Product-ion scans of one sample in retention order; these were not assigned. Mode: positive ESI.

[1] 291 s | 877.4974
m/z                   Relative intensity
877.4933              1.000
877.6378              0.040
877.7055              0.043

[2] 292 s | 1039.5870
m/z                   Relative intensity
1039.5819             1.000
1039.7704             0.048
1039.8538             0.042

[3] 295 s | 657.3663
m/z                   Relative intensity
86.0962               0.008
89.0591               0.016
133.0851              0.018
181.0971              0.016
197.1286              0.014
199.1082              0.013
247.1656              0.014
268.1645              0.007
280.1645              0.024
284.1983              0.009
294.1805              0.021
298.1749              0.026
312.1934              0.013
349.1828              0.008
365.2555              0.007
393.2482              0.007
411.2595              0.008
657.3641              1.000

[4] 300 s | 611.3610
m/z                   Relative intensity
611.3592              1.000
611.4816              0.027

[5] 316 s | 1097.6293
m/z                   Relative intensity
93.9468               0.020
118.9307              0.021
151.8303              0.021
152.0267              0.024
183.8824              0.023
260.0609              0.022
414.2496              0.022
427.8913              0.030
489.7435              0.022
545.1477              0.021
619.5040              0.024
630.6768              0.021
1097.6254             1.000

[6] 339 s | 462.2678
m/z                   Relative intensity
50.0419               0.107
61.9262               0.083
80.0252               0.096
86.9320               0.093
101.0843              0.103
107.1052              0.105
126.0210              0.326
141.0896              0.107
161.9709              0.119
185.1112              0.106
199.1476              0.101
208.0626              0.195
213.1644              0.109
224.1866              0.104
303.3416              0.103
312.7692              0.099
319.2385              0.181
337.2505              1.000
410.8532              0.110
459.2260              0.101

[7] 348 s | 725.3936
m/z                   Relative intensity
725.3907              1.000

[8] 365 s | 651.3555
m/z                   Relative intensity
651.3541              1.000

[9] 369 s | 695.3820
m/z                   Relative intensity
695.3796              1.000

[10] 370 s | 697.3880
m/z                   Relative intensity
696.3830              0.256
697.3858              1.000

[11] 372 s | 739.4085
m/z                   Relative intensity
739.4056              1.000

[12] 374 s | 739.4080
m/z                   Relative intensity
739.4047              1.000
739.5176              0.031

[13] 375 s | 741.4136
m/z                   Relative intensity
107.8642              0.010
135.8950              0.010
242.1356              0.009
348.9796              0.010
385.7289              0.009
449.2520              0.010
547.7315              0.011
574.1472              0.010
588.5895              0.010
675.1946              0.011
728.8936              0.010
741.4130              1.000

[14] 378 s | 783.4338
m/z                   Relative intensity
783.4315              1.000

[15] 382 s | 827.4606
m/z                   Relative intensity
827.4579              1.000
827.5920              0.035
827.6520              0.037

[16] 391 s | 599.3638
m/z                   Relative intensity
59.9601               0.208
61.0522               0.199
165.0669              0.223
184.0722              0.457
229.1433              1.000
278.1462              0.211
369.0252              0.238
413.0600              0.232
428.7644              0.221
466.0871              0.229
473.2632              0.245
489.2630              0.228
499.3870              0.224
513.5674              0.240
569.7140              0.239

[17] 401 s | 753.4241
m/z                   Relative intensity
753.4215              1.000

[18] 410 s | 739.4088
m/z                   Relative intensity
739.4053              1.000

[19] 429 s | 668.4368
m/z                   Relative intensity
88.0388               0.506
107.0850              0.096
111.0799              0.172
121.1006              0.223
125.0954              0.100
133.1006              0.092
135.1163              0.126
137.0953              0.123
151.1109              0.089
155.1062              0.329
161.0953              0.114
175.1476              0.248
185.1172              0.100
211.1321              0.248
211.1686              0.182
254.1738              0.088
254.2108              0.100
257.1370              0.122
279.1577              0.110
280.1892              0.248
298.2002              1.000
299.2034              0.208
376.2836              0.137
394.2936              0.105
632.4116              0.158
650.4230              0.366
651.4267              0.194
668.4395              0.773

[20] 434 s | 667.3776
m/z                   Relative intensity
666.3726              1.000
667.3753              0.891

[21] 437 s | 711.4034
m/z                   Relative intensity
710.3989              0.200
711.4014              1.000

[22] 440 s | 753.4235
m/z                   Relative intensity
753.4221              1.000

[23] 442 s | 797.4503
m/z                   Relative intensity
797.4476              1.000

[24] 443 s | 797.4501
m/z                   Relative intensity
797.4473              1.000

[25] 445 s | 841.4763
m/z                   Relative intensity
841.4724              1.000
841.6719              0.032

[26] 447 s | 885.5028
m/z                   Relative intensity
200.1247              0.005
437.2333              0.005
646.6343              0.005
716.3940              0.006
885.4999              1.000

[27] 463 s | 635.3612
m/z                   Relative intensity
635.3593              1.000

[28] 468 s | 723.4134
m/z                   Relative intensity
723.4117              1.000

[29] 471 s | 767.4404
m/z                   Relative intensity
551.3021              0.006
767.4369              1.000

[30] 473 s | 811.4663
m/z                   Relative intensity
811.4627              1.000
811.6517              0.028

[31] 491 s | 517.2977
m/z                   Relative intensity
375.1971              0.005
517.2964              1.000

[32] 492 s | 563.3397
m/z                   Relative intensity
562.3256              0.267
563.3365              1.000

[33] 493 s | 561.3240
m/z                   Relative intensity
561.3224              1.000

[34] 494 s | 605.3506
m/z                   Relative intensity
605.3492              1.000

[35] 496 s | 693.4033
m/z                   Relative intensity
693.4008              1.000
693.5494              0.028

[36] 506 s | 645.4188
m/z                   Relative intensity
89.0593               0.006
184.0732              0.014
319.1370              0.012
347.1667              0.150
348.1710              0.015
349.1823              0.088
350.1857              0.015
518.3672              0.100
627.3997              0.006
645.4178              1.000

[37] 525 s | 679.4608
m/z                   Relative intensity
104.1065              0.013
184.0727              0.079
679.4581              1.000

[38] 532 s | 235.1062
m/z                   Relative intensity
111.0532              0.216
151.0387              0.566
152.0419              0.022
235.1057              1.000

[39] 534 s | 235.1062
m/z                   Relative intensity
111.0532              0.173
151.0385              0.452
235.1055              1.000

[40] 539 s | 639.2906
m/z                   Relative intensity
184.0726              0.033
261.1299              0.058
305.1568              0.051
325.1188              0.081
357.2220              0.032
457.1407              0.031
557.3642              1.000
559.3701              0.059
601.3905              0.335
603.4001              0.072

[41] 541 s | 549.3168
m/z                   Relative intensity
217.1041              0.084
235.0701              0.341
469.3120              0.099
513.3381              1.000
514.3418              0.099
549.3149              0.469

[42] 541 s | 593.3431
m/z                   Relative intensity
243.1199              0.042
261.1301              0.093
279.0962              0.619
280.0996              0.039
445.2400              0.036
513.3380              0.264
514.3417              0.053
557.3643              1.000
558.3679              0.215
593.3406              0.365

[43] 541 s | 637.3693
m/z                   Relative intensity
261.1301              0.054
323.1223              0.220
357.2226              0.035
557.3642              1.000
558.3676              0.242
601.3901              0.234
602.3953              0.055
637.3744              0.059

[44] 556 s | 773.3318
m/z                   Relative intensity
331.1718              0.044
349.1826              0.142
459.0840              0.315
460.0874              0.050
645.4169              1.000
646.4201              0.421

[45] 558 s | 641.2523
m/z                   Relative intensity
217.1041              0.065
327.0053              0.163
513.3380              1.000
514.3412              0.146

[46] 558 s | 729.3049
m/z                   Relative intensity
89.0593               0.032
133.0855              0.032
184.0729              0.051
275.1090              0.031
297.2417              0.036
298.2449              0.032
305.1561              0.088
349.1825              0.096
411.1374              0.066
415.0574              0.240
601.3906              1.000
697.4023              0.031

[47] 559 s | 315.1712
m/z                   Relative intensity
114.9609              0.030
153.1018              0.031
154.1081              0.343
170.0852              0.672
181.0864              0.021
186.1644              0.032
283.1140              0.030
315.1699              1.000

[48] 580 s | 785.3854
m/z                   Relative intensity
184.0722              0.059
210.9736              0.032
357.1450              0.064
392.4438              0.036
393.2083              0.116
437.2326              0.077
456.2015              0.046
457.1992              0.276
489.3025              0.106
559.4338              0.158
657.3984              0.032
703.4579              1.000
705.4534              0.090
747.4850              0.558
749.4929              0.143

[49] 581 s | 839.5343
m/z                   Relative intensity
839.5312              1.000
839.7308              0.031

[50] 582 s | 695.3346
m/z                   Relative intensity
305.1570              0.041
331.1723              0.041
349.1820              0.174
351.1598              0.038
367.1483              0.276
369.1715              0.097
383.1861              0.064
401.1944              0.052
401.2397              0.049
547.3088              0.031
615.4057              1.000
616.4135              0.032
659.4320              0.914
660.4377              0.065

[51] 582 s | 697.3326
m/z                   Relative intensity
184.0725              0.035
305.1559              0.084
331.1704              0.062
349.1818              0.125
355.1522              0.032
357.1437              0.060
367.1453              0.049
368.1502              0.031
369.1451              0.373
385.1857              0.050
401.2466              0.052
403.1974              0.075
537.3595              0.063
547.3026              0.034
569.3564              0.032
615.4058              1.000
617.4092              0.084
659.4318              0.726
661.4406              0.179

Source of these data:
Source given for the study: environmental samples
Acquired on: LTQ Orbitrap Elite
Method: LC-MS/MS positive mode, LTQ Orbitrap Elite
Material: seawater or river water
Latitude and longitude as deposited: 32.87 N, 117.26 W
Setting: pier ocean water
Extract: PPL solid-phase extraction
Data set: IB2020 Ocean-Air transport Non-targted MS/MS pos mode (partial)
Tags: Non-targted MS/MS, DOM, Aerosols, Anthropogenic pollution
